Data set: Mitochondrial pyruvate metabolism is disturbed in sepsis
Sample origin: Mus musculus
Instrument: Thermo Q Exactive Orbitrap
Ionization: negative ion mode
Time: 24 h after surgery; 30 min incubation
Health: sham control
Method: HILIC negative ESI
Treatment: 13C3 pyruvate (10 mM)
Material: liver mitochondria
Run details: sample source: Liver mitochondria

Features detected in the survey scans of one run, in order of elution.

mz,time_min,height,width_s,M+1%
99.006,26.47,9.5e5,24,-
325.248,26.47,5.0e5,49,-
319.214,26.47,4.7e5,26,-
116.928,26.48,1.0e7,14,-
340.211,26.48,6.2e6,66,21
239.128,26.48,4.0e6,10,-
113.022,26.48,2.9e6,40,-
113.024,26.48,2.3e6,684,-
306.169,26.48,2.3e6,15,-
299.232,26.48,1.8e6,16,20
311.232,26.48,1.4e6,25,21
216.160,26.48,1.4e6,14,-
372.256,26.48,1.3e6,21,-
368.151,26.48,1.1e6,38,-
195.139,26.48,1.0e6,13,-
238.180,26.48,8.7e5,29,-
240.196,26.48,5.6e5,19,-
259.180,26.48,5.3e5,15,-
334.200,26.48,4.5e5,134,-
413.337,26.49,1.2e6,37,26
370.221,26.49,1.1e6,38,-
388.316,26.49,7.1e5,10,-
453.368,26.49,6.0e5,18,-
191.107,26.49,4.7e5,20,-
427.280,26.50,4.5e6,17,24
407.253,26.50,6.3e5,13,-
295.173,26.50,4.9e5,48,-
371.253,26.51,6.6e6,17,-
234.149,26.51,7.6e5,30,-
496.338,26.51,5.6e5,9,-
382.221,26.51,5.3e5,133,-
509.359,26.52,2.3e6,16,29
329.206,26.52,1.0e6,15,-
253.167,26.52,7.7e5,15,-
316.167,26.52,6.4e5,17,-
321.253,26.52,5.7e5,23,-
412.269,26.52,5.3e5,27,-
413.264,26.52,5.1e5,42,-
318.182,26.53,3.9e6,21,18
313.248,26.53,7.0e5,25,-
